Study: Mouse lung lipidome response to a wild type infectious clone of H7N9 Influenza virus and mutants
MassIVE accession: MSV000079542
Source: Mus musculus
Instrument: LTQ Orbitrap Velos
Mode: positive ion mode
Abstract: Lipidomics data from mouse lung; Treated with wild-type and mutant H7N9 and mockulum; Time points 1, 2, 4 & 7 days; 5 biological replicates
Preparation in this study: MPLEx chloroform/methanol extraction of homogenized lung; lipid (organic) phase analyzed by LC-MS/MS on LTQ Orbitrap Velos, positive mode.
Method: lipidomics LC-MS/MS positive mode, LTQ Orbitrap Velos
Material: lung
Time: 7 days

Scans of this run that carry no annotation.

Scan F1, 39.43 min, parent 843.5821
{"peakList": [[600.574,100],[627.612,24],[599.602,21],[659.696,6],[626.625,6],[625.570,3],[799.665,3],[826.789,3],[601.579,2]]}

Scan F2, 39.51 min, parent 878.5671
{"peakList": [[860.531,100],[693.613,89],[793.663,70],[791.519,62],[820.794,47],[818.610,37],[833.525,28],[819.620,24],[788.594,24],[575.602,23],[861.724,20],[846.776,19],[599.629,17],[184.046,15],[622.313,15],[834.871,15],[634.497,14],[698.421,12],[830.262,12],[400.325,11],[671.715,11],[280.166,10]]}

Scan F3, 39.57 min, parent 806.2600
{"peakList": [[505.168,100],[743.292,91],[431.132,67],[281.039,40],[371.144,39],[503.167,37],[504.236,37],[373.158,34],[447.122,34],[372.093,27],[429.131,27],[355.156,25],[184.077,24],[446.281,23],[357.156,22],[283.113,21],[742.460,20],[297.088,19],[521.362,18],[430.146,17],[282.064,17],[445.222,17]]}

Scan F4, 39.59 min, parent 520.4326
{"peakList": [[502.590,100],[475.489,95],[503.493,41],[501.724,26],[504.265,18],[282.303,17],[460.565,15],[457.310,14],[447.525,13],[390.412,12],[307.309,11],[490.561,11],[474.757,10],[315.324,9],[484.396,9],[410.149,8],[403.275,7],[137.046,7],[439.380,7],[368.157,7],[455.399,6],[139.114,6]]}

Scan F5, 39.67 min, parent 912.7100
{"peakList": [[652.669,100],[894.590,66],[792.685,58],[895.657,32],[727.686,31],[854.713,30],[791.798,30],[825.664,25],[649.669,20],[852.630,19],[786.499,18],[820.529,18],[836.782,16],[767.173,16],[615.616,15],[880.657,14],[287.034,13],[849.593,13],[853.812,13],[581.608,12],[793.618,12],[839.329,12]]}

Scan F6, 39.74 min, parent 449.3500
{"peakList": [[291.172,100],[290.188,94],[141.095,63],[142.114,51],[289.211,32],[309.277,20],[99.075,16],[308.249,14],[143.131,13],[431.393,8],[307.227,4],[150.108,4],[149.108,4],[313.342,4],[433.181,2],[151.128,2],[393.070,2]]}

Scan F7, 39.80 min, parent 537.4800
{"peakList": [[520.173,100],[504.138,35],[225.158,21],[239.177,20],[281.987,15],[519.507,13],[280.985,11],[521.266,8],[137.018,4],[505.091,4],[479.134,3],[123.131,3],[221.143,3],[477.489,2],[151.081,2],[492.382,2]]}

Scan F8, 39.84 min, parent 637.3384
{"peakList": [[431.191,100],[375.103,38],[581.293,23],[353.193,20],[297.109,12],[367.221,11],[285.182,5],[432.129,5],[385.227,5],[417.175,5],[229.056,4],[311.138,4],[337.203,4],[215.071,3],[319.091,3],[619.449,2],[281.115,2]]}

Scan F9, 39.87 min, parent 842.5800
{"peakList": [[625.579,100],[657.673,22],[824.606,4],[626.349,3],[622.522,2],[339.306,2],[656.642,2]]}

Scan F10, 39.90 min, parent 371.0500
{"peakList": [[328.981,100],[355.095,56],[353.161,29],[259.136,27],[195.027,25],[294.997,13],[311.041,12],[129.018,9],[241.229,9],[147.089,8],[325.333,7],[269.047,4],[352.272,4],[326.270,3],[161.056,3],[287.077,3],[237.146,3],[268.331,2],[111.133,2]]}

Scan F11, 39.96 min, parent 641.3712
{"peakList": [[194.956,100],[623.509,12],[578.568,11],[624.502,7],[583.355,6],[469.502,5],[560.589,5],[559.755,4],[596.565,4],[622.733,4],[577.545,4],[283.249,3],[355.429,3],[606.537,3],[581.434,3],[385.438,3],[568.387,2],[435.378,2],[227.239,2],[553.666,2]]}

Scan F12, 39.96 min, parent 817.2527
{"peakList": [[184.072,100],[198.973,72],[185.076,11],[195.001,8],[513.255,6],[216.983,6],[193.037,6],[535.238,5],[743.449,4],[515.276,3],[124.997,3],[313.273,2],[95.086,2]]}
